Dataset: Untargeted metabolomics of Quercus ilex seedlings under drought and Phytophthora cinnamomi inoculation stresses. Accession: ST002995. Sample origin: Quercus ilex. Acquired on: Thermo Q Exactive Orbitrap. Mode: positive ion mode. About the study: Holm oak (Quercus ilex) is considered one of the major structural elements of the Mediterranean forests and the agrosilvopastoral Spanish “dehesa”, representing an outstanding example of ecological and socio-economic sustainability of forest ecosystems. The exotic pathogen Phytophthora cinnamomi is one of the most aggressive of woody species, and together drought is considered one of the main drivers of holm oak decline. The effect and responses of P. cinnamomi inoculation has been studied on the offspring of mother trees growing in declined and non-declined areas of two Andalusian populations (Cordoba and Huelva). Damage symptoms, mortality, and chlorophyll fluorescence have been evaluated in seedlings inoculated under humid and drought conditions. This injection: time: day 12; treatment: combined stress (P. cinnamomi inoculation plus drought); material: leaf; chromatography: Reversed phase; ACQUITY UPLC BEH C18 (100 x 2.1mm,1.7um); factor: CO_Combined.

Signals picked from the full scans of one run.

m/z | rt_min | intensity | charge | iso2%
814.576 | 6.59 | 1.4e8 | 1 | 13
792.594 | 6.59 | 1.4e8 | 1 | 13
418.782 | 6.59 | 2.2e7 | 2 | -
407.792 | 6.59 | 1.1e8 | 2 | -
415.774 | 6.59 | 4.1e7 | 2 | -
116.986 | 6.62 | 2.9e7 | - | -
247.130 | 6.63 | 2.4e7 | 1 | -
225.148 | 6.63 | 1.4e7 | 1 | -
249.146 | 6.65 | 1.8e7 | 1 | -
116.986 | 6.66 | 3.5e7 | - | -
137.096 | 6.68 | 3.0e7 | - | -
191.143 | 6.70 | 2.8e8 | 1 | 1
133.101 | 6.70 | 2.0e8 | 1 | 1
137.096 | 6.70 | 1.1e8 | 1 | -
483.183 | 6.70 | 5.0e7 | 1 | 4
149.132 | 6.70 | 2.8e7 | 1 | -
135.080 | 6.70 | 1.7e7 | 1 | -
247.130 | 6.72 | 3.0e7 | 1 | 1
163.148 | 6.75 | 2.0e7 | 1 | -
209.153 | 6.75 | 1.1e9 | 1 | 1
151.111 | 6.75 | 6.0e7 | 1 | -
417.299 | 6.75 | 2.4e7 | 1 | 5
121.101 | 6.75 | 1.8e7 | 1 | -
109.101 | 6.75 | 1.4e7 | 1 | -
231.135 | 6.76 | 6.6e8 | 1 | 1
439.281 | 6.76 | 2.0e7 | 1 | 4
207.138 | 6.76 | 3.1e7 | 1 | 21
253.177 | 6.78 | 1.7e7 | 1 | -
401.287 | 6.79 | 1.8e7 | 1 | 4
133.101 | 6.81 | 1.9e7 | - | -
453.343 | 6.82 | 3.0e8 | 2 | -
927.660 | 6.82 | 5.9e7 | 1 | 16
464.334 | 6.82 | 5.2e7 | 2 | -
472.316 | 6.82 | 1.9e7 | 2 | -
905.678 | 6.82 | 1.4e7 | 1 | 16
475.826 | 6.82 | 1.4e7 | 2 | -
475.325 | 6.84 | 2.5e7 | - | -
593.256 | 6.88 | 1.9e7 | 1 | 6
249.146 | 6.88 | 1.8e7 | 1 | -
497.198 | 6.89 | 1.3e7 | 1 | -
